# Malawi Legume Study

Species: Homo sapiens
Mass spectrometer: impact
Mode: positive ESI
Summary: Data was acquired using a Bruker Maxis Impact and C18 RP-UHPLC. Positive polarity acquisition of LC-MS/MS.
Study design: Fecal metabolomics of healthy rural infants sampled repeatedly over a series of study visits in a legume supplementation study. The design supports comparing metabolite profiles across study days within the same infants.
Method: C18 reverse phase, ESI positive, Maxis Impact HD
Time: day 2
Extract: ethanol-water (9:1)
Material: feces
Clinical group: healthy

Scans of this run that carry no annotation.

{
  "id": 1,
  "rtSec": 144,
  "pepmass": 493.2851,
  "mz_array": [493.2840, 265.0890, 464.2657, 356.0858, 229.2068, 296.0444, 401.1699, 431.2234, 335.0661, 348.1670],
  "intensity_array": [100, 31, 9, 7, 7, 6, 6, 6, 6, 6]
}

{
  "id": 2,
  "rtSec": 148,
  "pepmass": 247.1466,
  "mz_array": [247.1458, 229.2052, 129.1416, 155.1221, 210.1063, 239.1321, 119.0520, 146.0399, 120.0624, 130.1460],
  "intensity_array": [100, 44, 39, 35, 19, 19, 14, 11, 10, 7]
}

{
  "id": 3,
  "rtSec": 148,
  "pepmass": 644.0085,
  "mz_array": [644.0109, 640.9955, 311.0670, 641.5165, 500.4182, 519.5551, 553.5632, 591.9800, 181.9421, 410.6696],
  "intensity_array": [100, 26, 12, 12, 11, 10, 10, 10, 10, 9]
}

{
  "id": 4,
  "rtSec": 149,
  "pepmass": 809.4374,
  "mz_array": [809.4433, 215.1385, 199.1096, 622.0206, 367.1908, 383.2245, 461.1839, 278.1557, 581.3260, 567.3101],
  "intensity_array": [100, 47, 29, 20, 15, 15, 12, 12, 12, 12]
}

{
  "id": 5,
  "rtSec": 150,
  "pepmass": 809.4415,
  "mz_array": [809.4441, 215.1410, 367.1996, 383.2256, 581.3273, 171.1137, 229.1183, 595.3085, 201.1235, 181.0998],
  "intensity_array": [100, 42, 24, 17, 12, 10, 10, 9, 8, 8]
}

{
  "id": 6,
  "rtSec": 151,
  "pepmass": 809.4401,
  "mz_array": [809.4388, 215.1405, 383.2340, 427.2218, 199.1118, 581.3332, 368.2030, 181.0999, 169.1037, 215.1128],
  "intensity_array": [100, 69, 25, 13, 13, 13, 12, 11, 10, 8]
}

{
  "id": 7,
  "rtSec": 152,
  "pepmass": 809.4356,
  "mz_array": [809.4404, 215.1418, 383.2310, 199.1084, 213.1236, 216.1465, 581.3377, 296.1618, 181.0979, 144.0703],
  "intensity_array": [100, 38, 25, 21, 18, 18, 18, 17, 17, 13]
}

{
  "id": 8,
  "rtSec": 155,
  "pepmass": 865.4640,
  "mz_array": [865.4711, 383.2304, 128.1128, 215.1404, 367.1948, 581.3254, 257.1516, 141.1060, 278.1538, 484.2433],
  "intensity_array": [100, 54, 49, 45, 43, 27, 17, 14, 12, 10]
}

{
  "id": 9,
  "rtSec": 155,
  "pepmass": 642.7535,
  "mz_array": [642.7595, 641.0074, 602.0291, 130.0708, 126.0645, 123.9977, 524.4198, 509.6941, 622.0118, 299.1096],
  "intensity_array": [100, 62, 60, 54, 43, 42, 35, 31, 31, 30]
}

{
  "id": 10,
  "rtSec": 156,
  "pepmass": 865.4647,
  "mz_array": [865.4670, 383.2260, 215.1393, 581.3316, 367.2025, 483.2440, 651.3357, 128.1114, 257.1525, 285.1431],
  "intensity_array": [100, 30, 29, 19, 17, 17, 16, 16, 15, 11]
}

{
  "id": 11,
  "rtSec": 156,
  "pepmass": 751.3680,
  "mz_array": [138.0583, 366.1399, 545.2950, 204.0880, 168.0684, 186.0767, 367.1463, 622.0185, 144.0700, 590.8171],
  "intensity_array": [100, 98, 69, 63, 49, 46, 28, 21, 20, 18]
}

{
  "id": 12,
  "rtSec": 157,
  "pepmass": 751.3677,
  "mz_array": [366.1406, 204.0879, 138.0584, 168.0697, 126.0581, 186.0786, 181.0996, 367.1404, 294.1814, 546.2950],
  "intensity_array": [100, 64, 59, 34, 23, 20, 19, 18, 15, 15]
}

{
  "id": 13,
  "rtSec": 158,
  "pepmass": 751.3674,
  "mz_array": [366.1402, 138.0574, 204.0882, 168.0680, 545.2909, 367.1456, 186.0836, 139.0617, 181.1001, 670.8445],
  "intensity_array": [100, 63, 48, 35, 32, 20, 17, 16, 16, 14]
}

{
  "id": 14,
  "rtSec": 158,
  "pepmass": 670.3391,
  "mz_array": [204.0891, 186.0789, 622.0363, 138.0580, 126.0592, 548.2768, 419.4026, 181.1040, 130.0531, 147.0512],
  "intensity_array": [100, 43, 26, 24, 22, 13, 11, 10, 10, 10]
}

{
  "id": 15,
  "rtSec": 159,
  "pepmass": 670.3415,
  "mz_array": [204.0879, 622.0339, 126.0592, 199.1116, 186.0791, 479.9574, 519.0037, 366.1376, 455.9904, 349.9618],
  "intensity_array": [100, 56, 21, 20, 14, 13, 11, 11, 11, 10]
}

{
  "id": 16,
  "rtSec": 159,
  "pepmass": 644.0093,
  "mz_array": [644.0127, 641.5242, 640.9999, 603.0152, 377.1546, 641.8882, 256.1330, 281.1107, 484.4557, 427.1091],
  "intensity_array": [100, 20, 12, 12, 10, 10, 9, 9, 9, 9]
}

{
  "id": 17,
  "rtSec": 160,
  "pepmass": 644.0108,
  "mz_array": [644.0128, 640.9993, 527.2238, 601.9993, 475.9911, 546.3003, 227.1730, 137.0741, 308.1140, 476.8455],
  "intensity_array": [100, 13, 11, 9, 8, 7, 7, 7, 7, 7]
}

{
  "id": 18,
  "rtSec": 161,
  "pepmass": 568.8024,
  "mz_array": [204.0895, 545.2943, 186.0787, 199.1108, 126.0569, 205.0839, 144.0677, 312.1988, 181.0955, 199.1820],
  "intensity_array": [100, 31, 31, 20, 16, 12, 10, 9, 8, 8]
}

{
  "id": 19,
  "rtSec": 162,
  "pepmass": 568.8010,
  "mz_array": [204.0889, 186.0780, 545.2910, 126.0611, 183.1068, 138.0577, 199.1131, 205.0925, 487.7996, 204.0676],
  "intensity_array": [100, 65, 27, 23, 20, 20, 20, 17, 15, 14]
}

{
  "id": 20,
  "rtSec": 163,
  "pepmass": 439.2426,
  "mz_array": [147.0481, 292.2030, 204.1061, 439.2431, 293.2074, 275.1772, 201.0571, 205.1077, 221.1296, 276.1796],
  "intensity_array": [100, 86, 67, 34, 28, 24, 16, 10, 9, 8]
}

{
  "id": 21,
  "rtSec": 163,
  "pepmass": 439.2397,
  "mz_array": [147.0476, 292.2011, 204.1065, 439.2430, 275.1766, 293.2085, 119.0536, 274.1915, 256.0613, 148.0473],
  "intensity_array": [100, 97, 58, 48, 20, 14, 11, 10, 10, 7]
}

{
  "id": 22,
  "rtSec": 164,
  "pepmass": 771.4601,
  "mz_array": [771.4576, 545.3024, 181.1003, 199.1824, 547.3183, 187.1487, 466.4982, 600.2242, 744.4745, 427.2150],
  "intensity_array": [100, 46, 43, 15, 13, 12, 10, 10, 10, 9]
}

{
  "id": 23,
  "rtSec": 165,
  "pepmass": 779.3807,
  "mz_array": [366.1423, 204.0892, 138.0578, 617.8322, 545.2874, 142.1258, 205.0869, 698.8573, 312.1976, 168.0678],
  "intensity_array": [100, 32, 26, 22, 16, 14, 13, 12, 12, 11]
}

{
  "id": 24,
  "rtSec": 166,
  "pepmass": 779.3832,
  "mz_array": [366.1408, 138.0584, 204.0871, 186.0825, 168.0697, 731.2763, 698.3569, 545.2987, 199.1116, 412.8672],
  "intensity_array": [100, 57, 47, 26, 22, 20, 18, 17, 15, 15]
}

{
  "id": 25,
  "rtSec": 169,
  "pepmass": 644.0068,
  "mz_array": [644.0125, 204.0880, 291.2077, 602.0206, 641.0079, 615.1053, 240.1359, 524.0683, 490.9286, 507.4962],
  "intensity_array": [100, 12, 11, 10, 10, 8, 7, 7, 7, 7]
}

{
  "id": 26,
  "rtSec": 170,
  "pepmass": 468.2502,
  "mz_array": [468.2452, 177.0583, 292.2028, 147.0461, 322.2125, 204.1073, 423.4951, 248.1178, 306.1898, 368.1046],
  "intensity_array": [100, 31, 22, 22, 15, 8, 8, 8, 8, 8]
}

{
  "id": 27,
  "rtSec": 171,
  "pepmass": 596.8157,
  "mz_array": [204.0892, 186.0794, 366.1416, 545.2973, 546.3062, 126.0590, 186.0530, 138.0576, 449.4772, 144.0689],
  "intensity_array": [100, 33, 19, 19, 17, 16, 15, 14, 14, 14]
}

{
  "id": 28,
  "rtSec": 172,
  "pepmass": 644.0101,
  "mz_array": [644.0135, 641.0057, 641.5060, 602.0292, 603.0721, 425.0555, 267.1128, 248.9500, 514.7857, 566.2426],
  "intensity_array": [100, 20, 18, 17, 14, 13, 11, 11, 11, 11]
}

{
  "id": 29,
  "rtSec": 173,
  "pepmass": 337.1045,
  "mz_array": [337.1060, 176.1087, 86.1014, 177.1143, 158.1010, 211.1083, 335.1920, 290.1566, 239.9614, 234.9321],
  "intensity_array": [100, 62, 23, 18, 15, 11, 10, 10, 9, 9]
}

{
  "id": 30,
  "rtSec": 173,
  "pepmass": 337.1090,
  "mz_array": [337.1059, 176.1089, 158.0985, 335.2005, 276.9756, 313.2090, 322.2415, 279.8712, 297.1332, 224.9095],
  "intensity_array": [100, 29, 16, 10, 8, 8, 7, 7, 7, 6]
}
